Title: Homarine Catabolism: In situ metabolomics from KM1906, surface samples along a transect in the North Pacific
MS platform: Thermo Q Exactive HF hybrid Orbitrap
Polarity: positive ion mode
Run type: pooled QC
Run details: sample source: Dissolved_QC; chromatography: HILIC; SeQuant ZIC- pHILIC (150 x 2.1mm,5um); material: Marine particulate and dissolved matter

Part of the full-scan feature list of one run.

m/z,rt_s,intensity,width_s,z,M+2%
135.048,589,5.3e6,17,1,5
62.983,592,2.5e5,18,-,-
97.992,593,1.8e5,32,-,-
128.954,594,9.5e5,6,1,-
124.087,594,4.5e5,9,-,-
86.061,594,2.6e5,17,-,-
89.108,594,1.8e5,36,-,-
146.118,594,1.1e5,16,-,-
162.113,595,2.5e5,18,-,-
112.062,595,1.8e5,11,-,-
160.133,595,1.8e5,15,1,-
338.342,596,8.1e5,106,-,-
105.074,596,1.7e5,202,1,-
129.066,597,1.6e6,17,1,-
169.072,597,1.3e6,16,1,-
191.054,597,3.9e5,16,-,-
125.071,597,1.7e5,414,-,-
152.046,598,1.1e5,15,-,-
128.954,601,9.5e5,5,-,-
130.159,602,2.8e5,70,-,-
100.076,602,2.0e5,132,-,-
236.149,603,9.1e5,16,1,-
102.092,603,1.4e5,45,-,-
86.061,605,2.5e5,4,-,-
119.069,606,2.4e5,44,-,-
86.061,608,2.5e5,17,-,-
275.992,613,2.1e5,16,1,-
89.108,613,1.6e5,101,-,-
276.196,619,6.9e5,1210,1,-
339.346,619,1.9e5,388,-,-
204.054,619,1.7e5,37,-,-
367.095,620,4.1e5,6,-,-
309.041,620,3.1e5,30,-,-
72.082,620,2.9e5,45,-,-
90.056,620,1.5e5,15,-,-
181.012,621,1.9e5,5,-,-
141.074,621,1.8e5,5,-,-
367.094,630,1.1e6,4,-,-
124.087,630,7.8e5,33,-,-
309.041,630,6.5e5,5,-,-
111.092,630,6.3e5,5,-,-
181.012,630,5.1e5,3,-,-
141.074,630,4.8e5,3,-,-
139.123,630,4.5e5,5,-,-
87.092,630,4.3e5,5,-,-
382.130,630,2.4e5,3,-,-
86.061,630,2.2e5,81,-,-
98.072,630,2.1e5,127,-,-
60.065,630,2.1e5,14,-,-
354.099,630,1.6e5,5,-,-
132.102,630,1.5e5,12,-,-
324.077,630,1.2e5,5,-,-
73.077,630,1.1e5,5,-,-
97.077,630,1.1e5,6,-,-
75.056,631,1.5e5,58,-,-
120.066,631,1.1e5,20,-,-
119.069,640,2.0e5,23,-,-
62.983,644,3.2e5,50,-,-
62.983,647,2.8e5,5,-,-
88.076,650,3.1e5,12,-,-
119.069,650,2.0e5,13,-,-
130.047,657,6.9e5,17,1,4
152.029,657,2.9e5,18,-,-
174.011,658,3.5e5,19,-,-
90.056,659,1.7e5,19,-,-
137.038,659,1.4e5,18,-,-
156.077,659,1.2e5,23,-,-
93.074,660,2.3e6,17,1,-
157.074,660,1.4e6,21,1,-
111.069,660,3.7e5,22,-,-
132.077,662,1.1e6,15,1,-
72.082,668,2.6e5,36,-,-
88.076,670,3.0e5,21,-,-
62.983,671,3.1e5,19,-,-
64.017,671,2.8e5,139,-,-
209.048,673,1.1e5,17,-,-
164.067,675,1.3e5,243,-,-
113.108,676,3.9e5,31,-,-
62.983,676,2.9e5,5,-,-
367.094,677,1.1e6,4,-,-
124.087,677,6.0e5,91,-,-
309.041,677,4.9e5,4,-,-
111.092,677,3.8e5,27,-,-
87.092,677,3.5e5,4,-,-
88.076,677,2.9e5,67,-,-
141.074,677,2.1e5,6,-,-
382.131,677,1.8e5,4,-,-
95.050,677,1.5e5,110,-,-
195.088,677,1.2e5,4,-,-
69.045,677,1.1e5,4,-,-
62.061,678,9.7e5,449,-,-
75.056,684,1.6e5,55,-,-
100.113,685,2.5e5,44,-,-
130.159,686,2.6e5,76,-,-
147.077,686,1.5e5,19,-,-
146.093,686,1.1e5,17,-,-
90.056,692,2.1e5,6,-,-
419.002,693,1.2e5,16,-,-
431.033,694,3.3e5,16,-,-
103.062,694,1.4e5,29,-,-
